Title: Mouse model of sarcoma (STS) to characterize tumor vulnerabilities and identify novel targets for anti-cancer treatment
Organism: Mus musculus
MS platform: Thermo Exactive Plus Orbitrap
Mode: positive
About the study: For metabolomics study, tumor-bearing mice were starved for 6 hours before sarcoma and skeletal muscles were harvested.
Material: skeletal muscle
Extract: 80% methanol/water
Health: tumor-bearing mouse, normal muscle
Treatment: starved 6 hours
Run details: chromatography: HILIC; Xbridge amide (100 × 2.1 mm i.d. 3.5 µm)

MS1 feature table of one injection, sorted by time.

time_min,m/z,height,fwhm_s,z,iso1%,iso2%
9.23,124.059,2.6e4,5,-,-,-
9.25,298.814,3.3e5,4,-,-,-
9.25,158.013,2.3e5,8,-,-,-
9.25,216.868,2.3e5,5,-,-,-
9.25,314.845,2.0e5,8,-,-,-
9.25,276.908,1.7e5,5,-,-,-
9.25,160.133,1.2e5,10,-,-,-
9.25,234.834,1.0e5,4,-,-,-
9.25,258.879,9.8e4,5,-,-,-
9.25,300.812,9.4e4,5,-,-,-
9.25,126.103,9.0e4,12,-,-,-
9.25,143.036,8.3e4,13,-,-,-
9.25,354.780,7.8e4,5,-,-,-
9.25,302.905,7.0e4,10,-,-,-
9.25,428.037,6.4e4,8,-,-,-
9.25,160.046,5.0e4,5,-,-,-
9.25,233.079,4.9e4,14,-,-,-
9.25,119.019,4.4e4,5,-,-,-
9.25,170.093,4.0e4,13,-,-,-
9.25,189.053,3.5e4,7,-,-,-
9.25,494.768,3.3e4,6,-,-,-
9.25,143.039,3.3e4,8,-,-,-
9.25,102.968,2.7e4,5,-,-,-
9.27,340.882,4.2e5,6,-,-,-
9.27,196.878,4.1e5,5,-,-,-
9.27,170.033,2.7e5,10,-,-,-
9.27,158.922,1.6e5,5,-,-,-
9.27,242.905,1.3e5,5,-,-,-
9.27,438.859,1.1e5,8,-,-,-
9.27,176.933,6.7e4,6,-,-,-
9.27,152.022,4.2e4,12,-,-,-
9.27,255.098,4.1e4,5,-,-,-
9.27,70.065,3.8e4,10,-,-,-
9.27,286.034,3.5e4,5,-,-,-
9.27,90.055,3.1e4,12,-,-,-
9.27,127.098,2.9e4,6,-,-,-
9.29,282.898,4.0e5,5,-,-,-
9.29,406.911,3.8e5,6,-,-,-
9.29,184.920,3.5e5,5,-,-,-
9.29,348.869,2.9e5,4,-,-,-
9.29,80.951,2.0e5,8,-,-,-
9.29,260.934,1.7e5,6,-,-,-
9.29,364.900,1.6e5,4,-,-,-
9.29,504.889,1.4e5,13,-,-,-
9.29,326.906,1.4e5,4,-,-,-
9.29,80.954,1.3e5,7,-,-,-
9.29,360.959,1.3e5,12,-,-,-
9.29,446.904,1.2e5,5,-,-,-
9.29,286.931,1.1e5,5,-,-,-
9.29,216.015,8.6e4,13,-,-,-
9.29,318.948,7.5e4,4,-,-,-
9.29,396.849,4.9e4,5,-,-,-
9.29,296.145,3.3e4,86,-,-,-
9.31,496.902,4.0e5,9,1,10,13
9.31,488.915,2.9e5,7,-,-,-
9.31,430.930,2.9e5,9,-,-,-
9.31,226.931,2.4e5,9,-,-,-
9.31,570.918,2.2e5,7,-,-,-
9.31,160.959,2.1e5,11,-,-,-
9.31,594.878,1.5e5,6,-,-,-
9.31,406.968,1.4e5,6,-,-,-
9.31,652.921,1.3e5,6,-,-,-
9.31,186.985,1.2e5,9,-,-,-
9.31,262.907,1.1e5,9,-,-,-
9.31,372.888,1.0e5,6,-,-,-
9.31,454.891,1.0e5,11,-,-,-
9.31,528.907,1.0e5,6,-,-,-
9.31,676.882,9.6e4,5,-,-,-
9.31,408.964,9.2e4,11,-,-,-
9.31,484.921,9.0e4,8,-,-,-
9.31,520.863,8.7e4,12,-,-,-
9.31,488.972,8.4e4,6,-,-,-
9.31,602.866,7.6e4,11,-,-,-
9.31,294.918,6.8e4,8,-,-,-
9.31,508.882,6.5e4,8,-,-,-
9.31,758.884,5.9e4,6,-,-,-
9.31,392.917,5.7e4,8,-,-,-
9.31,188.954,5.6e4,7,-,-,-
9.31,618.896,4.8e4,9,-,-,-
9.31,263.112,4.8e4,19,-,-,-
9.31,252.891,4.8e4,14,-,-,-
9.33,104.989,4.1e5,16,-,-,-
9.33,612.985,4.1e5,7,1,15,-
9.33,270.957,3.2e5,11,-,-,-
9.33,578.905,3.1e5,9,-,-,-
9.33,636.947,2.9e5,8,-,-,-
9.33,660.908,2.1e5,8,-,-,-
9.33,628.959,2.0e5,7,-,-,-
9.33,718.950,1.9e5,8,-,-,-
9.33,512.933,1.8e5,8,-,-,-
9.33,694.988,1.6e5,7,-,-,-
9.33,376.942,1.3e5,9,-,-,-
9.33,212.972,1.2e5,11,-,-,-
9.33,742.911,1.1e5,7,-,-,-
9.33,587.958,1.1e5,7,-,-,-
9.33,800.953,9.9e4,7,-,-,-
9.33,594.936,9.4e4,8,-,-,-
9.33,776.991,9.0e4,5,-,-,-
9.33,574.911,8.5e4,9,-,-,-
9.33,352.960,7.9e4,9,-,-,-
